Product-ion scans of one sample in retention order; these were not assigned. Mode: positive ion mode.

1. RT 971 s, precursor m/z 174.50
peak|mz|Relative intensity
1|81.069|20.4
2|93.067|27.9
3|131.078|22.0
4|134.084|20.8
5|135.042|47.9
6|143.092|19.3
7|149.022|76.2
8|156.079|24.0
9|158.095|24.9
10|158.152|100.0
11|160.080|33.7
12|162.111|24.4
13|163.037|22.3
14|170.093|22.7

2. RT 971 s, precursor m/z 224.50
peak|mz|Relative intensity
1|77.040|17.9
2|81.073|16.4
3|91.055|21.1
4|93.071|28.2
5|115.054|19.3
6|141.003|17.7
7|149.024|88.3
8|158.030|16.2
9|159.070|22.0
10|165.057|24.6
11|205.157|100.0
12|207.166|18.1
13|219.176|46.3
14|220.184|41.6

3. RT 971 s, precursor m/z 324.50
peak|mz|Relative intensity
1|112.896|36.6
2|167.034|73.9
3|169.049|100.0
4|243.121|61.5
5|261.187|34.0
6|279.232|40.2
7|297.244|39.8
8|302.306|84.2
9|312.328|74.7
10|313.327|34.0
11|314.339|55.5
12|317.119|42.9
13|318.303|38.6
14|320.295|95.8

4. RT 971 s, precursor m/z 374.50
peak|mz|Relative intensity
1|135.111|14.3
2|149.023|32.2
3|193.102|22.5
4|201.043|13.6
5|257.072|100.0
6|351.191|21.3
7|353.207|75.6
8|354.212|24.7
9|355.069|15.7
10|355.145|26.1
11|355.217|12.4
12|359.154|31.4
13|370.293|34.0
14|371.277|24.7

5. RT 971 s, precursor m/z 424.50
peak|mz|Relative intensity
1|185.114|19.0
2|267.120|29.2
3|273.069|20.4
4|343.073|28.2
5|373.156|32.2
6|389.267|17.8
7|407.283|25.3
8|408.286|57.8
9|409.159|27.5
10|410.293|18.7
11|411.249|22.9
12|415.121|100.0
13|417.208|18.0
14|420.257|24.5

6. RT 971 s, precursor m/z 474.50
peak|mz|Relative intensity
1|86.097|5.8
2|104.108|25.0
3|125.000|7.0
4|127.075|3.2
5|166.063|3.2
6|184.074|100.0
7|185.077|14.3
8|311.257|6.5
9|341.021|5.3
10|445.123|5.2
11|452.284|3.2
12|453.174|4.9
13|463.238|4.1
14|464.299|4.8

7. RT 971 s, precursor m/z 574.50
peak|mz|Relative intensity
1|337.272|27.4
2|464.285|25.5
3|485.157|19.4
4|528.175|36.5
5|542.186|24.3
6|556.281|57.2
7|559.199|20.1
8|560.202|100.0
9|561.205|46.8
10|561.346|39.2
11|563.332|21.6
12|564.331|24.1
13|566.383|22.4
14|568.400|28.2

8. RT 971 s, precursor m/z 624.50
peak|mz|Relative intensity
1|343.076|29.6
2|355.069|38.3
3|356.071|17.8
4|484.127|13.0
5|532.279|12.5
6|584.136|26.9
7|610.185|58.4
8|611.178|30.7
9|612.182|32.6
10|616.170|100.0
11|617.169|38.0
12|617.367|22.6
13|618.170|22.6
14|618.369|14.1

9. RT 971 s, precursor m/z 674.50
peak|mz|Relative intensity
1|329.150|34.2
2|343.076|38.2
3|429.088|23.5
4|532.290|35.8
5|543.229|24.9
6|655.337|42.1
7|659.325|59.8
8|660.446|39.2
9|661.389|100.0
10|662.252|35.3
11|662.409|37.6
12|663.403|34.7
13|668.461|36.8
14|669.313|23.1

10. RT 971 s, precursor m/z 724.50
peak|mz|Relative intensity
1|184.073|22.4
2|343.074|20.7
3|532.282|22.6
4|701.387|22.8
5|701.549|19.5
6|704.469|32.8
7|705.405|29.7
8|705.466|18.7
9|709.416|58.6
10|710.428|21.1
11|711.425|27.0
12|717.215|100.0
13|718.227|45.5
14|719.234|20.7

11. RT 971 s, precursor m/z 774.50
peak|mz|Relative intensity
1|343.076|50.6
2|415.122|39.8
3|532.284|66.0
4|533.281|41.1
5|750.476|40.3
6|751.456|65.4
7|758.233|47.8
8|759.240|50.2
9|760.224|47.8
10|766.409|43.0
11|769.442|66.2
12|769.531|39.7
13|770.451|42.1
14|772.547|100.0

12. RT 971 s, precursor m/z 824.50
peak|mz|Relative intensity
1|415.124|24.5
2|516.299|32.5
3|532.280|100.0
4|533.281|34.1
5|795.479|24.3
6|800.512|25.5
7|802.383|26.3
8|804.361|31.2
9|813.473|22.8
10|816.565|75.6
11|817.576|25.8
12|819.367|43.9
13|820.416|49.5
14|821.411|36.3

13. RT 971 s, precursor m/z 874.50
peak|mz|Relative intensity
1|501.161|23.0
2|532.279|100.0
3|534.273|30.6
4|680.384|26.0
5|856.556|45.4
6|857.357|36.8
7|859.377|23.8
8|860.593|53.1
9|863.400|36.8
10|865.591|29.3
11|866.469|26.1
12|866.773|23.7
13|867.464|36.7
14|872.541|29.4

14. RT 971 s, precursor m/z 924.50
peak|mz|Relative intensity
1|343.074|31.5
2|516.305|36.5
3|532.279|100.0
4|616.172|25.8
5|901.552|24.1
6|904.610|77.8
7|904.825|32.2
8|905.329|26.7
9|905.626|34.8
10|912.311|27.8
11|912.969|25.2
12|917.347|58.7
13|921.507|43.3
14|922.539|33.4

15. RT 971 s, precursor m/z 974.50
peak|mz|Relative intensity
1|343.073|19.5
2|532.278|100.0
3|533.278|37.7
4|616.173|19.0
5|951.311|38.2
6|951.465|19.7
7|952.501|23.5
8|953.490|27.6
9|954.273|19.6
10|955.521|23.5
11|957.512|17.7
12|969.294|29.6
13|969.577|47.9
14|970.617|18.0

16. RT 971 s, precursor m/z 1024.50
peak|mz|Relative intensity
1|343.078|34.9
2|416.212|50.8
3|532.286|100.0
4|533.291|38.0
5|1002.605|40.2
6|1003.243|38.4
7|1006.436|49.1
8|1013.613|70.4
9|1014.552|34.5
10|1014.615|69.1
11|1015.447|36.0
12|1016.434|60.1
13|1018.570|64.5
14|1022.558|33.1

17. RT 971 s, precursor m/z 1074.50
peak|mz|Relative intensity
1|343.078|40.8
2|416.213|63.8
3|532.279|100.0
4|702.349|45.8
5|1052.348|38.6
6|1056.645|58.5
7|1057.604|69.3
8|1058.362|34.5
9|1060.663|54.2
10|1062.646|69.4
11|1062.915|41.1
12|1064.811|38.9
13|1068.425|60.5
14|1070.421|39.0

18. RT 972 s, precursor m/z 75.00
peak|mz|Relative intensity
1|53.001|14.2
2|53.036|3.8
3|54.001|3.8
4|58.066|5.2
5|58.872|4.6
6|59.049|100.0
7|60.053|8.2
8|60.079|3.2
9|61.036|12.7
10|65.039|4.7
11|69.044|16.6
12|72.043|3.1
13|72.081|5.4

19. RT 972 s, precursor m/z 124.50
peak|mz|Relative intensity
1|58.065|58.0
2|59.049|19.3
3|59.072|22.8
4|65.038|13.8
5|70.066|7.0
6|72.078|24.2
7|73.063|19.1
8|77.038|9.1
9|91.053|11.9
10|107.078|10.7
11|108.078|11.8
12|114.090|16.5
13|118.086|100.0
14|122.098|12.9

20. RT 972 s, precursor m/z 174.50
peak|mz|Relative intensity
1|59.049|14.9
2|73.065|12.0
3|91.054|11.6
4|105.069|13.7
5|107.050|15.4
6|135.044|43.3
7|135.102|22.1
8|139.082|12.5
9|143.093|13.7
10|149.023|48.7
11|158.154|100.0
12|162.120|19.3
13|163.041|13.6
14|163.126|13.6

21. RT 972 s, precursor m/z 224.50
peak|mz|Relative intensity
1|55.055|19.3
2|77.038|20.3
3|91.054|21.4
4|93.068|23.1
5|145.103|19.6
6|149.022|100.0
7|159.064|31.8
8|165.055|32.9
9|177.053|23.8
10|195.134|19.2
11|205.159|57.0
12|209.091|22.1
13|217.108|28.7
14|219.176|22.2

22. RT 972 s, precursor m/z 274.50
peak|mz|Relative intensity
1|57.069|4.0
2|121.029|3.4
3|149.023|100.0
4|150.027|13.3
5|201.043|4.3
6|205.087|8.2
7|256.298|11.5
8|270.279|3.1

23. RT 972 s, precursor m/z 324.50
peak|mz|Relative intensity
1|141.052|34.4
2|167.031|75.4
3|169.049|71.1
4|183.113|32.6
5|241.110|37.4
6|243.121|51.9
7|295.226|32.0
8|302.302|57.8
9|309.193|38.6
10|312.322|88.2
11|314.336|31.1
12|315.184|36.0
13|318.296|44.8
14|320.293|100.0

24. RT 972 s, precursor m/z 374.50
peak|mz|Relative intensity
1|149.022|30.8
2|193.099|15.1
3|201.046|12.5
4|257.073|100.0
5|258.074|17.4
6|351.189|22.4
7|353.208|57.8
8|354.214|17.0
9|355.067|17.4
10|355.150|24.4
11|359.159|27.6
12|370.296|24.8
13|371.102|15.8
14|371.275|38.1

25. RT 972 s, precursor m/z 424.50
peak|mz|Relative intensity
1|119.085|23.7
2|267.121|27.1
3|273.071|29.7
4|343.077|25.9
5|373.155|32.0
6|377.171|37.6
7|401.212|31.2
8|408.289|56.4
9|409.173|34.5
10|409.308|32.0
11|414.321|24.1
12|415.122|100.0
13|416.129|25.6
14|419.222|22.8

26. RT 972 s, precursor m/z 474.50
peak|mz|Relative intensity
1|104.107|16.9
2|124.999|5.5
3|127.076|3.2
4|184.073|100.0
5|185.076|10.4
6|311.259|6.9
7|341.018|6.1
8|429.087|3.7
9|445.121|5.6
10|453.169|5.7
11|464.292|8.0
12|465.125|3.5
13|465.291|4.7
14|466.331|3.5

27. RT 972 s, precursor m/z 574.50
peak|mz|Relative intensity
1|337.274|19.3
2|464.282|24.6
3|528.173|28.2
4|542.185|27.9
5|553.388|15.7
6|556.283|35.1
7|557.276|20.8
8|559.190|23.8
9|560.194|100.0
10|561.208|38.7
11|564.348|17.3
12|567.292|22.1
13|568.393|33.1
14|569.299|26.2

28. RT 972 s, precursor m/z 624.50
peak|mz|Relative intensity
1|221.083|12.7
2|343.073|21.8
3|355.069|34.9
4|484.125|15.1
5|532.276|17.4
6|584.143|20.7
7|610.178|44.8
8|611.185|33.0
9|612.188|27.5
10|614.431|12.1
11|616.169|100.0
12|617.175|41.9
13|617.353|27.9
14|618.165|15.5

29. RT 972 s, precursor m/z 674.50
peak|mz|Relative intensity
1|131.070|32.2
2|343.074|53.6
3|429.091|46.5
4|532.277|50.9
5|653.402|39.6
6|655.304|46.6
7|659.256|36.5
8|660.423|48.9
9|661.241|62.2
10|661.393|100.0
11|663.395|33.3
12|664.430|41.0
13|667.165|39.1
14|671.345|43.6

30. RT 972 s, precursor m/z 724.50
peak|mz|Relative intensity
1|184.074|27.5
2|343.075|19.8
3|513.134|30.8
4|532.270|18.9
5|701.371|25.0
6|704.477|33.8
7|705.428|36.0
8|705.489|20.2
9|709.412|96.5
10|710.415|28.5
11|716.406|21.4
12|717.223|100.0
13|718.228|38.5
14|719.220|26.4

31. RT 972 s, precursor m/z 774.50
peak|mz|Relative intensity
1|343.075|40.7
2|415.116|42.7
3|532.284|100.0
4|750.440|47.6
5|754.404|40.7
6|757.384|42.5
7|758.218|91.5
8|758.550|57.9
9|759.226|60.4
10|760.219|57.7
11|768.530|38.2
12|771.350|45.6
13|772.536|86.5
14|772.672|37.2

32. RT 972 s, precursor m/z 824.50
peak|mz|Relative intensity
1|343.069|37.7
2|516.310|64.6
3|532.277|91.8
4|533.279|66.9
5|801.312|44.1
6|802.637|34.9
7|813.187|36.5
8|814.463|45.8
9|815.560|33.7
10|816.565|100.0
11|817.586|37.9
12|819.389|66.6
13|820.411|71.9
14|822.381|37.8

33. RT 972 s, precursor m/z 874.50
peak|mz|Relative intensity
1|343.068|30.0
2|516.313|27.6
3|532.283|100.0
4|533.297|29.0
5|852.519|32.9
6|852.793|30.7
7|856.571|45.0
8|857.349|46.2
9|858.342|49.5
10|860.601|73.7
11|861.599|55.9
12|862.575|28.5
13|863.402|55.7
14|864.427|52.3

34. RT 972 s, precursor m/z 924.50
peak|mz|Relative intensity
1|516.310|32.3
2|532.285|100.0
3|533.279|29.3
4|904.622|65.2
5|905.637|37.1
6|906.634|31.5
7|907.469|76.5
8|916.532|36.1
9|917.335|32.7
10|918.333|51.9
11|918.526|35.2
12|919.040|31.4
13|921.495|41.8
14|922.503|30.6

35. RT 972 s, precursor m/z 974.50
peak|mz|Relative intensity
1|516.308|31.1
2|532.274|98.2
3|533.273|32.5
4|616.178|23.9
5|647.196|35.7
6|918.170|34.0
7|956.718|29.6
8|960.214|37.0
9|964.555|28.5
10|965.589|32.2
11|968.594|39.7
12|969.577|100.0
13|969.777|24.8
14|970.594|35.0

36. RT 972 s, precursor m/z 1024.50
peak|mz|Relative intensity
1|416.214|29.3
2|516.316|25.0
3|532.279|100.0
4|533.275|24.9
5|1002.263|49.1
6|1002.516|25.8
7|1004.912|28.7
8|1005.670|24.6
9|1007.535|25.8
10|1009.517|28.7
11|1010.601|22.7
12|1013.581|37.3
13|1015.531|26.8
14|1016.570|25.9

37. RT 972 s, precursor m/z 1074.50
peak|mz|Relative intensity
1|343.080|28.9
2|532.280|100.0
3|1053.039|28.5
4|1054.505|36.8
5|1057.655|46.6
6|1058.529|35.3
7|1058.642|42.4
8|1062.412|32.6
9|1062.736|48.9
10|1063.418|32.9
11|1067.595|34.2
12|1069.230|30.0
13|1070.065|37.1
14|1071.412|46.6

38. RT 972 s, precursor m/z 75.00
peak|mz|Relative intensity
1|50.013|5.6
2|53.001|12.0
3|53.037|7.1
4|53.998|4.4
5|55.050|8.1
6|59.048|100.0
7|60.043|6.1
8|60.079|9.0
9|61.027|5.7
10|61.038|15.7
11|65.034|10.8
12|67.040|7.5
13|69.043|19.3
14|72.081|5.7

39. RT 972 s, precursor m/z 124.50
peak|mz|Relative intensity
1|58.066|59.6
2|59.049|30.1
3|59.074|15.9
4|61.030|7.4
5|65.039|13.7
6|67.055|7.7
7|72.082|8.9
8|73.066|15.3
9|77.039|10.4
10|106.070|9.0
11|108.083|9.4
12|118.087|100.0
13|119.088|8.5
14|121.029|25.6

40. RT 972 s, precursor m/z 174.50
peak|mz|Relative intensity
1|73.065|21.5
2|105.072|21.7
3|109.099|19.3
4|130.061|20.0
5|133.064|20.2
6|135.044|47.3
7|135.106|23.6
8|143.078|22.0
9|149.024|66.5
10|150.028|19.1
11|153.089|18.8
12|158.156|100.0
13|162.113|16.9
14|163.042|26.6

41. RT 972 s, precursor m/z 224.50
peak|mz|Relative intensity
1|77.038|24.1
2|91.054|32.2
3|93.070|37.9
4|145.100|29.9
5|149.024|100.0
6|155.077|27.1
7|159.065|25.1
8|163.042|27.2
9|165.057|26.5
10|177.128|29.0
11|203.149|23.2
12|205.160|79.9
13|219.172|27.3
14|220.184|24.5

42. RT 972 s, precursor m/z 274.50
peak|mz|Relative intensity
1|57.068|3.6
2|121.026|4.2
3|149.022|100.0
4|149.091|3.5
5|150.024|12.7
6|201.043|3.9
7|205.085|6.4
8|256.300|13.2

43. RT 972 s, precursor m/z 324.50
peak|mz|Relative intensity
1|133.100|41.9
2|167.034|81.7
3|169.047|100.0
4|191.177|49.4
5|241.101|54.6
6|302.308|42.8
7|312.324|93.7
8|313.327|58.6
9|314.342|56.8
10|315.177|50.2
11|317.111|45.0
12|318.290|48.5
13|319.116|42.7
14|320.295|87.4

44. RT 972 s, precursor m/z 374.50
peak|mz|Relative intensity
1|133.066|13.4
2|149.024|35.2
3|193.101|18.3
4|201.047|18.8
5|248.203|13.3
6|257.073|100.0
7|258.073|16.0
8|266.998|15.2
9|353.209|59.4
10|354.222|16.2
11|355.149|23.9
12|359.154|24.6
13|370.295|20.5
14|371.271|29.7

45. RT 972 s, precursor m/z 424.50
peak|mz|Relative intensity
1|273.069|32.4
2|343.073|38.2
3|373.155|40.3
4|377.165|29.6
5|399.280|38.6
6|407.276|26.0
7|408.286|57.3
8|409.160|43.8
9|409.289|30.3
10|410.322|32.4
11|414.317|41.1
12|415.120|100.0
13|416.127|29.5
14|420.244|33.8

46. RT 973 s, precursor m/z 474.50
peak|mz|Relative intensity
1|86.097|3.8
2|104.107|18.0
3|124.999|3.8
4|184.073|100.0
5|185.075|13.4
6|258.109|4.9
7|311.260|7.3
8|341.018|10.4
9|429.089|3.9
10|445.122|6.7
11|446.123|3.4
12|453.168|9.1
13|464.290|10.6
14|465.126|5.4

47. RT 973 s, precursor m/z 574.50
peak|mz|Relative intensity
1|337.272|25.0
2|343.078|23.9
3|464.278|34.1
4|528.180|41.9
5|542.189|28.8
6|556.279|38.3
7|559.203|24.9
8|560.203|100.0
9|560.314|22.7
10|561.204|51.8
11|561.295|27.1
12|563.331|22.7
13|566.372|21.9
14|568.388|23.3

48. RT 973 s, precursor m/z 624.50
peak|mz|Relative intensity
1|343.074|17.1
2|355.072|37.0
3|484.129|15.5
4|584.143|22.1
5|603.309|19.0
6|604.315|13.9
7|610.180|71.0
8|611.183|47.6
9|612.188|34.0
10|613.177|16.2
11|616.171|100.0
12|617.179|35.1
13|617.370|20.0
14|618.180|22.4

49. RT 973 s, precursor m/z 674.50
peak|mz|Relative intensity
1|329.152|47.5
2|343.074|39.1
3|355.074|42.1
4|654.134|43.1
5|657.390|47.7
6|659.291|52.0
7|660.257|49.9
8|660.459|71.5
9|661.252|69.6
10|661.400|100.0
11|662.272|58.5
12|662.386|55.4
13|663.448|69.7
14|664.398|40.1

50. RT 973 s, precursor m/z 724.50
peak|mz|Relative intensity
1|184.073|17.8
2|343.074|21.3
3|532.286|24.3
4|701.234|29.5
5|704.495|30.6
6|705.424|45.5
7|706.448|23.2
8|709.411|82.1
9|710.406|38.1
10|711.406|22.7
11|714.367|16.9
12|717.212|100.0
13|718.207|33.5
14|721.379|21.3

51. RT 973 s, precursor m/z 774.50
peak|mz|Relative intensity
1|399.150|39.2
2|532.281|95.7
3|533.278|48.4
4|751.433|47.2
5|754.411|79.9
6|758.218|48.9
7|759.229|45.1
8|759.391|39.9
9|760.216|40.2
10|766.526|39.0
11|767.272|37.7
12|769.440|79.6
13|770.494|37.9
14|772.541|100.0

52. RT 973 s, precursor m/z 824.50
peak|mz|Relative intensity
1|343.079|19.5
2|516.304|40.2
3|532.283|100.0
4|801.441|21.0
5|803.391|23.0
6|810.449|35.7
7|813.460|29.0
8|814.477|25.2
9|815.490|31.9
10|816.567|52.5
11|817.560|36.8
12|819.429|32.1
13|820.404|44.9
14|821.345|20.5

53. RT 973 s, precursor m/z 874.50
peak|mz|Relative intensity
1|516.308|46.1
2|532.279|100.0
3|533.288|40.7
4|855.416|51.7
5|856.254|37.6
6|857.114|59.3
7|857.364|48.5
8|860.374|42.4
9|860.590|94.2
10|862.467|43.9
11|864.415|50.1
12|865.424|37.7
13|866.683|43.8
14|872.511|37.6

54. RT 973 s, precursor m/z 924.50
peak|mz|Relative intensity
1|516.310|61.8
2|532.273|100.0
3|533.282|32.0
4|752.332|34.1
5|902.359|42.9
6|904.628|85.9
7|906.650|30.3
8|913.481|30.5
9|914.220|31.9
10|914.588|30.5
11|917.347|58.5
12|920.303|61.4
13|920.450|40.7
14|921.504|29.3

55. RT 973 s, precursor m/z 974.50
peak|mz|Relative intensity
1|516.296|28.2
2|517.294|29.8
3|532.282|100.0
4|951.288|23.7
5|951.509|29.7
6|958.548|29.8
7|962.168|27.5
8|962.472|23.8
9|963.075|40.5
10|966.560|27.6
11|969.573|61.4
12|971.004|26.4
13|972.066|30.1
14|972.579|23.9

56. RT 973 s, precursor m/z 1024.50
peak|mz|Relative intensity
1|416.207|33.4
2|516.300|35.0
3|532.274|100.0
4|533.275|33.2
5|1009.511|32.1
6|1010.511|35.0
7|1012.444|42.5
8|1013.567|52.1
9|1013.622|45.8
10|1014.608|32.1
11|1015.413|73.0
12|1016.653|35.2
13|1017.423|39.8
14|1017.707|41.4

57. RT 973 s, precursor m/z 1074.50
peak|mz|Relative intensity
1|516.294|39.0
2|532.279|100.0
3|700.737|33.7
4|1055.636|35.7
5|1056.659|46.5
6|1057.621|46.7
7|1059.665|42.9
8|1062.533|35.8
9|1063.467|35.8
10|1064.846|50.2
11|1065.754|46.7
12|1066.720|39.7
13|1067.594|39.5
14|1071.248|49.0

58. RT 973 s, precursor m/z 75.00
peak|mz|Relative intensity
1|51.019|12.3
2|53.002|11.1
3|53.038|6.2
4|57.057|9.0
5|58.065|4.2
6|59.049|100.0
7|60.049|10.8
8|60.079|4.1
9|61.031|16.0
10|62.011|4.1
11|63.998|4.8
12|65.036|3.7
13|69.044|22.6
14|72.080|7.8

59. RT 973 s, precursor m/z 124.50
peak|mz|Relative intensity
1|55.054|6.7
2|58.065|63.5
3|59.049|24.2
4|59.073|9.7
5|65.039|17.3
6|72.081|12.2
7|73.064|17.9
8|91.055|7.8
9|114.089|8.4
10|116.062|6.9
11|118.087|100.0
12|119.090|14.2
13|121.029|13.1
14|122.096|11.9

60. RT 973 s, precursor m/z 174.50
peak|mz|Relative intensity
1|89.064|20.1
2|91.052|19.9
3|105.070|29.8
4|107.048|21.5
5|133.065|23.4
6|135.045|53.0
7|135.099|20.0
8|149.024|62.5
9|158.153|100.0
10|161.096|23.7
11|162.108|19.4
12|163.040|32.4
13|170.098|19.1
14|171.100|21.1

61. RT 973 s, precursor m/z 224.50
peak|mz|Relative intensity
1|91.054|22.0
2|129.068|20.5
3|149.022|100.0
4|155.088|19.8
5|159.064|33.5
6|163.040|24.7
7|165.056|31.6
8|177.057|22.1
9|205.159|97.2
10|206.159|19.5
11|214.252|27.3
12|217.113|22.9
13|219.173|36.9
14|220.178|48.3

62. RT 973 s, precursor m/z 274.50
peak|mz|Relative intensity
1|57.069|3.2
2|121.027|4.2
3|149.021|100.0
4|150.025|12.8
5|201.044|3.4
6|205.086|5.1
7|251.196|3.5
8|256.301|10.6

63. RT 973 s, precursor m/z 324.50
peak|mz|Relative intensity
1|112.895|35.5
2|167.035|79.5
3|169.051|75.1
4|277.898|42.2
5|279.892|37.1
6|295.225|40.0
7|301.143|51.5
8|302.305|80.5
9|307.256|36.7
10|312.328|100.0
11|313.236|36.4
12|314.340|36.4
13|318.301|62.8
14|320.298|78.7

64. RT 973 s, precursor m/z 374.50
peak|mz|Relative intensity
1|149.024|33.4
2|157.103|25.6
3|193.103|23.2
4|257.074|100.0
5|258.078|22.9
6|266.998|13.1
7|341.092|12.6
8|351.197|15.9
9|353.146|15.1
10|353.210|62.3
11|355.069|21.3
12|359.158|38.5
13|370.297|28.0
14|371.279|49.6

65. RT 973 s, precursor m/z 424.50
peak|mz|Relative intensity
1|257.075|19.9
2|273.063|23.9
3|341.018|17.3
4|343.071|32.4
5|373.156|40.8
6|377.168|25.8
7|407.285|32.4
8|408.285|59.6
9|409.168|29.3
10|409.287|34.3
11|411.311|18.1
12|414.322|32.5
13|415.117|100.0
14|416.121|16.8

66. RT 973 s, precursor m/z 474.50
peak|mz|Relative intensity
1|86.095|3.8
2|104.105|20.4
3|124.998|5.1
4|184.072|100.0
5|185.075|11.3
6|311.254|8.0
7|341.016|6.1
8|445.119|6.5
9|452.287|4.5
10|453.164|3.7
11|464.298|7.8
12|465.122|5.2
13|466.306|4.0

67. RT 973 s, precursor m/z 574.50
peak|mz|Relative intensity
1|337.275|67.9
2|464.283|43.1
3|494.326|33.5
4|528.175|41.3
5|556.293|39.0
6|557.287|36.0
7|559.205|51.7
8|560.205|100.0
9|561.212|47.7
10|561.311|50.1
11|563.329|38.7
12|566.397|32.8
13|571.305|31.5
14|572.382|36.5

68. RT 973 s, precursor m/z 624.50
peak|mz|Relative intensity
1|221.085|13.4
2|343.076|22.9
3|355.071|41.9
4|357.078|12.7
5|532.285|18.8
6|584.145|15.1
7|610.187|49.2
8|611.190|28.7
9|612.184|42.1
10|613.187|14.0
11|616.176|100.0
12|617.171|42.7
13|617.362|24.9
14|618.175|14.7

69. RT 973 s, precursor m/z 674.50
peak|mz|Relative intensity
1|329.150|31.5
2|343.074|32.2
3|429.092|41.4
4|532.270|34.9
5|652.394|36.3
6|659.262|42.9
7|660.445|35.9
8|661.251|43.3
9|661.396|100.0
10|662.374|27.9
11|662.414|27.2
12|663.387|35.2
13|665.357|45.5
14|671.447|30.3

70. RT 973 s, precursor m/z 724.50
peak|mz|Relative intensity
1|184.070|24.3
2|343.067|21.3
3|513.140|20.6
4|701.392|18.3
5|703.562|25.5
6|705.417|46.1
7|707.411|20.6
8|709.397|100.0
9|710.429|34.9
10|711.417|19.3
11|717.212|83.8
12|718.229|30.1
13|718.571|20.8
14|720.403|19.4

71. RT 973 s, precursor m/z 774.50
peak|mz|Relative intensity
1|343.073|59.0
2|399.149|42.2
3|467.361|37.9
4|516.301|46.1
5|532.276|78.7
6|533.287|38.3
7|751.424|42.9
8|754.424|77.1
9|755.420|36.7
10|758.213|63.6
11|759.226|66.1
12|763.593|32.8
13|769.444|52.4
14|772.546|100.0

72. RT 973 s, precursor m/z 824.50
peak|mz|Relative intensity
1|476.974|26.1
2|516.299|34.9
3|532.281|100.0
4|533.290|31.5
5|534.291|25.3
6|810.432|33.1
7|815.423|23.6
8|816.572|74.3
9|817.566|22.8
10|818.328|27.4
11|818.510|36.2
12|819.388|49.6
13|820.412|40.9
14|821.402|34.3

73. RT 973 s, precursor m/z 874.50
peak|mz|Relative intensity
1|532.278|100.0
2|547.344|41.7
3|853.464|77.7
4|854.511|49.5
5|856.508|33.7
6|857.346|70.7
7|860.604|87.7
8|861.608|44.4
9|863.419|60.2
10|866.556|36.7
11|871.366|39.4
12|871.454|64.3
13|872.018|39.2
14|872.513|57.5

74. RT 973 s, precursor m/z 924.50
peak|mz|Relative intensity
1|516.297|38.0
2|532.279|100.0
3|533.297|43.3
4|616.177|43.8
5|904.622|81.6
6|906.623|58.0
7|907.433|94.0
8|908.271|81.5
9|908.475|37.5
10|909.400|53.3
11|912.551|56.6
12|915.514|41.0
13|917.344|45.8
14|922.017|47.3

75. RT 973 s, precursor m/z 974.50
peak|mz|Relative intensity
1|516.312|30.7
2|532.277|100.0
3|533.272|25.7
4|534.282|20.7
5|900.207|19.8
6|951.476|18.0
7|953.444|36.9
8|962.093|21.3
9|962.584|22.2
10|966.580|17.3
11|967.592|17.2
12|968.622|18.0
13|969.574|55.4
14|970.600|33.9

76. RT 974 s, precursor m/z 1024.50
peak|mz|Relative intensity
1|416.216|40.9
2|532.289|100.0
3|533.284|40.6
4|1002.180|39.8
5|1002.622|43.1
6|1005.508|37.1
7|1006.589|33.9
8|1009.561|80.8
9|1013.364|40.1
10|1013.598|71.4
11|1014.619|35.6
12|1015.121|33.9
13|1015.617|49.6
14|1021.790|37.1

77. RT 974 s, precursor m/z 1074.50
peak|mz|Relative intensity
1|516.302|37.5
2|532.282|100.0
3|533.296|40.3
4|1051.526|33.6
5|1052.849|35.0
6|1057.435|40.2
7|1057.628|61.7
8|1057.698|33.6
9|1058.641|31.9
10|1061.459|75.1
11|1062.967|32.0
12|1065.465|59.0
13|1069.567|30.5
14|1071.588|37.3

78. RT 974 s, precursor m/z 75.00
peak|mz|Relative intensity
1|50.016|4.0
2|51.018|3.1
3|53.002|12.7
4|53.034|7.3
5|58.063|7.8
6|59.049|100.0
7|60.044|7.4
8|60.082|4.3
9|61.031|9.7
10|69.042|19.2
11|70.064|19.8
12|72.079|6.3
13|73.064|5.3

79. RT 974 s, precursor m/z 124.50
peak|mz|Relative intensity
1|58.065|70.3
2|59.049|24.7
3|59.073|19.1
4|65.040|16.8
5|72.080|14.2
6|73.066|24.2
7|77.039|8.9
8|80.051|8.7
9|91.053|9.9
10|107.072|8.6
11|118.087|100.0
12|119.089|10.9
13|121.029|13.3
14|122.093|7.6

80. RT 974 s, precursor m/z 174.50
peak|mz|Relative intensity
1|73.065|20.1
2|77.037|19.0
3|84.959|19.8
4|102.090|19.5
5|105.069|20.2
6|107.050|28.7
7|107.083|17.8
8|133.066|25.8
9|135.042|40.0
10|135.107|23.0
11|149.021|39.6
12|158.153|100.0
13|159.077|17.6
14|162.111|22.9

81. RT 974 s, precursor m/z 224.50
peak|mz|Relative intensity
1|91.054|22.8
2|93.069|23.9
3|141.000|22.8
4|145.102|25.2
5|149.023|100.0
6|159.066|36.9
7|165.055|31.8
8|177.126|24.1
9|195.135|25.2
10|205.157|89.5
11|217.108|23.6
12|219.176|56.3
13|220.180|48.1
14|222.109|23.9

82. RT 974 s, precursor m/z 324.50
peak|mz|Relative intensity
1|112.897|37.6
2|125.024|38.3
3|167.035|100.0
4|169.050|67.5
5|197.928|55.6
6|241.111|47.6
7|243.123|38.6
8|277.899|59.0
9|279.214|68.9
10|302.303|59.4
11|312.329|98.9
12|314.344|53.3
13|318.300|47.2
14|320.296|95.5

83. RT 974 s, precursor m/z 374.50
peak|mz|Relative intensity
1|85.028|15.4
2|149.024|35.4
3|193.099|22.9
4|257.074|100.0
5|351.201|22.2
6|353.142|16.9
7|353.211|68.8
8|354.215|18.8
9|355.220|18.1
10|359.159|29.1
11|365.281|15.6
12|370.300|30.8
13|371.273|61.6
14|372.308|24.7

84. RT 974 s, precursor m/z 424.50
peak|mz|Relative intensity
1|119.086|17.0
2|273.070|25.2
3|343.072|22.6
4|373.156|31.3
5|377.166|35.9
6|407.284|24.1
7|408.286|43.8
8|409.172|20.4
9|409.314|27.6
10|413.281|18.8
11|415.124|100.0
12|416.126|22.3
13|419.223|24.9
14|421.241|18.5

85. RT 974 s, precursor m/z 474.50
peak|mz|Relative intensity
1|86.096|4.1
2|104.106|21.2
3|124.998|4.4
4|184.072|100.0
5|185.074|11.6
6|258.109|3.4
7|311.256|8.9
8|341.014|9.0
9|429.089|5.4
10|445.115|6.7
11|453.165|5.4
12|463.241|4.1
13|464.286|9.7
14|465.123|4.7

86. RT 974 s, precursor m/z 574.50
peak|mz|Relative intensity
1|337.272|50.3
2|464.283|43.9
3|528.174|43.0
4|543.200|28.3
5|556.279|43.6
6|557.281|32.1
7|559.201|50.6
8|560.203|100.0
9|561.218|38.0
10|561.273|59.4
11|563.319|36.3
12|566.377|38.7
13|568.384|32.4
14|569.273|31.3

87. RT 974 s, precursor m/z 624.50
peak|mz|Relative intensity
1|355.068|72.2
2|356.070|27.1
3|361.271|19.4
4|532.277|23.6
5|584.135|19.2
6|604.315|25.8
7|610.185|93.9
8|611.183|54.0
9|612.179|41.8
10|613.179|22.4
11|616.167|100.0
12|617.168|31.0
13|617.362|29.6
14|621.302|23.3

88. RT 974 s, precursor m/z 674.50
peak|mz|Relative intensity
1|329.158|44.7
2|341.018|39.8
3|343.072|40.6
4|429.088|41.8
5|532.288|41.5
6|543.220|39.9
7|599.339|44.1
8|654.137|33.4
9|659.267|99.2
10|660.451|51.9
11|661.252|55.4
12|661.393|100.0
13|663.333|32.8
14|668.330|41.0

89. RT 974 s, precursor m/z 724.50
peak|mz|Relative intensity
1|184.069|35.1
2|399.150|26.9
3|415.114|39.3
4|704.476|28.4
5|704.573|25.6
6|705.418|56.6
7|706.414|33.0
8|707.452|26.6
9|709.423|100.0
10|710.412|38.7
11|711.442|25.7
12|715.340|27.6
13|717.214|56.4
14|721.358|31.4

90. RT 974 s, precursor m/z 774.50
peak|mz|Relative intensity
1|343.069|51.1
2|415.117|48.4
3|532.281|86.3
4|751.413|47.3
5|754.419|56.2
6|755.425|77.0
7|756.418|65.3
8|758.227|100.0
9|759.232|99.9
10|760.235|61.1
11|760.546|62.3
12|768.533|44.9
13|769.466|82.4
14|772.548|79.7

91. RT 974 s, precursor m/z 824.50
peak|mz|Relative intensity
1|415.121|40.8
2|503.313|36.1
3|516.307|53.8
4|520.267|30.3
5|532.283|100.0
6|533.284|34.9
7|807.350|39.0
8|808.492|35.4
9|812.040|38.1
10|812.539|57.0
11|813.467|31.7
12|816.578|68.7
13|820.446|31.8
14|821.442|38.3

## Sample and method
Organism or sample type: Homo sapiens
MS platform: TripleTOF 5600+
Clinical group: NASH with hepatocellular carcinoma
Material: serum
Method: SWATH positive mode
Project: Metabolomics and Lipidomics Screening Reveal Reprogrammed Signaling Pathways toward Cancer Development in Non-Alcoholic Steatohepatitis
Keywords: NASH, HCC, Cancer, Metabolomics
